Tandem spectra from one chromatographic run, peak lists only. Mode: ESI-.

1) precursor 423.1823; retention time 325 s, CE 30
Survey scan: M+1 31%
#m/z|интенсивность
61.9885|32
263.0767|11
271.3396|11
354.1095|13
379.1924|46
423.1778|100

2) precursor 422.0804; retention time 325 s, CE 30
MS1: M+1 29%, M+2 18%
#m/z|интенсивность
61.9885|100
78.9597|4
309.0898|6
337.0732|8
352.1434|19
353.1461|4
378.1114|6
379.1920|10
406.1438|8
406.2010|4

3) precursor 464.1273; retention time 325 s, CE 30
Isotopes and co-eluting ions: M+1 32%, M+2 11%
#m/z|интенсивность
61.9885|100
419.0525|3

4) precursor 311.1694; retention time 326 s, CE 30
#m/z|интенсивность
58.9021|3
84.9747|2
171.1026|7
197.1195|2
211.1339|4
293.2130|9
311.1698|100

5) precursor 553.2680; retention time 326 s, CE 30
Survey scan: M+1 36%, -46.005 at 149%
#m/z|интенсивность
64.0667|19
77.4461|19
85.3340|19
116.9288|100
235.4324|19
356.5079|21
507.2652|33

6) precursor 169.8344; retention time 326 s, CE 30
#m/z|интенсивность
125.0246|87
132.8678|31
134.8654|100
169.8347|40

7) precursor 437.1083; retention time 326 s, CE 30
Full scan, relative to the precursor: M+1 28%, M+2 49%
#m/z|интенсивность
170.7993|3
269.0345|100
269.0715|4
270.0359|8
287.0452|3
369.3397|3
394.2062|3
401.1352|4
419.3597|3
422.1829|6

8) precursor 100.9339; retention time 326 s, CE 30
#m/z|интенсивность
57.0346|1
73.0297|3
100.9339|100

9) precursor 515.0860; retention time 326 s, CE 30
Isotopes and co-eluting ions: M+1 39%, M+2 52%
#m/z|интенсивность
329.0033|2
347.0117|100
348.0123|9
365.0218|1
461.0989|22
462.0994|3
469.2141|2

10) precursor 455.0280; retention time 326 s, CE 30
#m/z|интенсивность
52.9757|19
216.2528|16
228.1756|14
239.9029|16
391.2345|100
409.2465|89
419.0574|19

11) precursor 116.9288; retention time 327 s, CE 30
#m/z|интенсивность
73.0299|1
99.9261|2
116.9289|100

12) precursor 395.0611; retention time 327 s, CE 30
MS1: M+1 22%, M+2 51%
#m/z|интенсивность
50.9826|87
97.0017|100
110.1350|96
118.0762|85
269.0369|100
277.1288|94

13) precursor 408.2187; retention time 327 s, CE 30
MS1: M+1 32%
#m/z|интенсивность
198.8867|10
272.0939|19
338.1170|12
391.2360|17
408.2227|100

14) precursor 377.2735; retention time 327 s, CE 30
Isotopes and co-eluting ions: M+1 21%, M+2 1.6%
#m/z|интенсивность
50.9922|39
85.9104|33
88.4070|32
90.1835|31
116.9293|100

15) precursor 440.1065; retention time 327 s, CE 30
#m/z|интенсивность
100.0409|32
269.0330|42
351.1990|61
397.2047|100

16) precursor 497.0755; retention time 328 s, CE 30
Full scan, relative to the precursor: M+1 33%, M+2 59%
#m/z|интенсивность
65.4816|29
69.2767|33
121.7613|30
414.3871|28
461.0999|100

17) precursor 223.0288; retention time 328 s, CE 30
#m/z|интенсивность
168.9610|1
223.0290|100

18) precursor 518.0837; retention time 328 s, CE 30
#m/z|интенсивность
348.0141|55
349.0120|100
463.0981|28
479.2123|28

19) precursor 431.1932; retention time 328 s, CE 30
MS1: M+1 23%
#m/z|интенсивность
60.0394|9
67.9641|8
178.9115|20
324.3310|9
413.1833|19
431.1933|100

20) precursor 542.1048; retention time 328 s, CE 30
#m/z|интенсивность
61.9885|41
119.1506|5
224.0690|8
255.2333|53
256.2370|100
256.2696|6
257.2405|8
468.3362|5
481.3144|23
482.3132|8

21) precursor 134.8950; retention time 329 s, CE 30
#m/z|интенсивность
134.0479|2
134.8669|10
134.8951|100
134.9161|1
134.9221|1
134.9395|1
135.0316|1
135.0457|1

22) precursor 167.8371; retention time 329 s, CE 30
#m/z|интенсивность
42.4086|11
43.1353|11
43.1852|11
47.4809|11
47.8204|11
48.4908|12
74.7598|13
132.8683|100
167.8371|29

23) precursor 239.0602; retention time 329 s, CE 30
#m/z|интенсивность
91.0224|8
223.0289|100
224.0294|39
225.0261|7

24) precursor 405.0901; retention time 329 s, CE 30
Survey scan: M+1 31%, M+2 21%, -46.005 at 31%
#m/z|интенсивность
119.9098|19
226.9875|100
269.0329|98
321.0789|46
336.1497|62
390.1489|28

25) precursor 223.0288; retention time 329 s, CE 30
#m/z|интенсивность
167.1327|2
192.0780|2
211.8552|2
223.0289|100

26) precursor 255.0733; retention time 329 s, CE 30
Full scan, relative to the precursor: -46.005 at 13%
#m/z|интенсивность
106.0181|93
121.9787|94
135.0090|100
207.9408|97

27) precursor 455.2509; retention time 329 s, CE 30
#m/z|интенсивность
69.0140|15
391.2354|100
409.2473|90
419.0531|26

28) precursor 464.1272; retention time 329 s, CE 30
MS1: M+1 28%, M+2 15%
#m/z|интенсивность
61.9885|100
419.0507|4

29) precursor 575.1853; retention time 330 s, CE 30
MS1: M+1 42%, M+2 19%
#m/z|интенсивность
158.9782|7
173.0459|45
274.8818|100
275.8815|8
388.9678|70
389.9695|14
406.9797|24

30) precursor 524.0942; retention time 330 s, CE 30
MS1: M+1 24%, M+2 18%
#m/z|интенсивность
61.9886|100
67.0959|15
116.9292|17
356.2152|13
391.2375|30
492.7797|18

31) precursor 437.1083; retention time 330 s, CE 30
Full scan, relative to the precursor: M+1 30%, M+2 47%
#m/z|интенсивность
119.1259|8
269.0346|100

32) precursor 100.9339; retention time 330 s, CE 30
#m/z|интенсивность
57.0345|1
59.0139|1
73.0299|3
100.9339|100

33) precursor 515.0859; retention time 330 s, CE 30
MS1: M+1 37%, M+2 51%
#m/z|интенсивность
214.9150|1
329.0018|1
347.0119|100
348.0127|9
365.0217|2
461.0991|19
462.0985|4
469.2138|1

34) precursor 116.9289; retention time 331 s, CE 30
#m/z|интенсивность
73.0298|1
99.9261|2
116.9289|100

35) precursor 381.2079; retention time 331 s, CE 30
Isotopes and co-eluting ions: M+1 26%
#m/z|интенсивность
57.0627|5
81.0284|5
116.9290|9
245.0836|12
262.1974|5
284.1414|6
297.1164|6
312.1386|20
381.2110|100

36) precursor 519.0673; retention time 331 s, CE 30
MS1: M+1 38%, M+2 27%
#m/z|интенсивность
347.0145|34
348.0122|47
349.0112|87
519.0733|100

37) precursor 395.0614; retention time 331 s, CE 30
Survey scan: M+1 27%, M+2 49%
#m/z|интенсивность
61.9885|11
72.0362|7
116.9289|16
152.9962|16
226.9871|30
269.0342|39
311.0937|23
311.1692|100
349.0106|16
377.1785|8

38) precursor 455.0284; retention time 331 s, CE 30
#m/z|интенсивность
134.0366|15
280.1040|17
391.2351|89
409.2448|100
426.9240|17

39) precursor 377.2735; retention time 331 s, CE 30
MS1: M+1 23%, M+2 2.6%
#m/z|интенсивность
91.8691|30
112.0252|31
116.9292|100
358.4101|32

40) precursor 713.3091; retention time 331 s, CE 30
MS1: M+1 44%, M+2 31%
#m/z|интенсивность
186.8347|3
211.1928|2
311.1694|100
312.1702|6
666.7953|3

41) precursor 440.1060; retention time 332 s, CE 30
#m/z|интенсивность
133.0076|26
269.0352|43
289.0736|34
303.0889|27
311.1694|38
397.2044|100

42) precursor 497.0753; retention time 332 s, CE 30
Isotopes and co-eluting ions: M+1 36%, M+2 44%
#m/z|интенсивность
62.8878|22
141.0404|23
161.0133|24
461.1013|100
472.8714|24

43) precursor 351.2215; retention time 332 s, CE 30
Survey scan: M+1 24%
#m/z|интенсивность
79.9573|1
94.9812|4
311.1687|2
351.2218|100

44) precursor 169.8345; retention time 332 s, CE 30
#m/z|интенсивность
125.0247|64
132.8686|34
134.8658|100
169.8349|35

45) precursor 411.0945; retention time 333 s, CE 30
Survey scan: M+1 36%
#m/z|интенсивность
163.9016|13
251.9709|15
347.1328|90
411.0967|100

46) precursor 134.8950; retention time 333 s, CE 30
#m/z|интенсивность
134.0478|1
134.8672|8
134.8951|100
134.9160|1
134.9220|1
134.9395|1
135.0314|1

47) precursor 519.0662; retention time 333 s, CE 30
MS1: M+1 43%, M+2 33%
#m/z|интенсивность
287.6833|47
348.0108|96
349.0113|100
405.8815|45
482.5556|65

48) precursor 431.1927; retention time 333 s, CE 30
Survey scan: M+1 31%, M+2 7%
#m/z|интенсивность
86.7238|9
149.2124|10
178.9120|25
413.1850|18
431.1951|100

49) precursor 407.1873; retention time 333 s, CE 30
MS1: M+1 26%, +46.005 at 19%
#m/z|интенсивность
270.0770|11
274.8816|56
323.0942|39
338.1172|70
407.1849|100

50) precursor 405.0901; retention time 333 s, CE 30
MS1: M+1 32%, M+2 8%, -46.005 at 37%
#m/z|интенсивность
226.9884|100
247.8692|19
269.0348|67
321.0806|60
336.1505|34

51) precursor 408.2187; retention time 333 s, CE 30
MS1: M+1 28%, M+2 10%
#m/z|интенсивность
116.9286|8
180.8913|8
272.0948|23
273.0753|13
311.1553|10
323.0953|13
338.1176|18
340.1319|8
391.2357|12
408.2209|100

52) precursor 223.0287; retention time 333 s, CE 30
#m/z|интенсивность
61.0687|4
103.9743|4
166.0641|10
193.9478|4
195.1405|12
223.0287|100

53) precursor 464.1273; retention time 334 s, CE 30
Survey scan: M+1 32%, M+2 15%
#m/z|интенсивность
61.9885|100
419.0537|3

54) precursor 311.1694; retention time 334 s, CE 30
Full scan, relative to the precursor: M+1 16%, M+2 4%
#m/z|интенсивность
96.9603|1
98.9562|1
311.1697|100

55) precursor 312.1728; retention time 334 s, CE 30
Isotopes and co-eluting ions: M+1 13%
#m/z|интенсивность
57.0540|2
312.1730|100

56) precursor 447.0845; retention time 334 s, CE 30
#m/z|интенсивность
62.9407|2
168.0079|2
269.0345|100
270.0364|5

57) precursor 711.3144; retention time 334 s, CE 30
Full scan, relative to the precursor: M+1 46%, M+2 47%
#m/z|интенсивность
115.8962|3
309.1747|100
310.1778|4
387.6902|4
640.9716|3

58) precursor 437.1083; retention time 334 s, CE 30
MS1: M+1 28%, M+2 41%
#m/z|интенсивность
269.0346|100
269.0716|5
270.0349|10
353.1052|4
401.1317|5

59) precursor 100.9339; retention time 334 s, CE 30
#m/z|интенсивность
57.0348|1
59.0140|1
73.0297|2
100.9340|100

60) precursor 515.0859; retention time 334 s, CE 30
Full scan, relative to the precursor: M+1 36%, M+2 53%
#m/z|интенсивность
63.8940|2
347.0119|100
348.0097|10
461.0990|24
462.1020|4

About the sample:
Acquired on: Thermo Orbitrap Exploris 120
Study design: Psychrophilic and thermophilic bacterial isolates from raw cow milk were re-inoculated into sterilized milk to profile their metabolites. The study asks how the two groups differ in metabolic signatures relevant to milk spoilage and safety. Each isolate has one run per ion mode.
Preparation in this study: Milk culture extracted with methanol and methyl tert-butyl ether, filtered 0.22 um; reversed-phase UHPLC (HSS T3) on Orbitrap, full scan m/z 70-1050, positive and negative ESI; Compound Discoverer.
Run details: strain: isolate CR2; method: negative ion mode; treatment: thermophilic isolate inoculated, 55 C for 48 hours; group: thermophile; material: sterilized milk culture
Title: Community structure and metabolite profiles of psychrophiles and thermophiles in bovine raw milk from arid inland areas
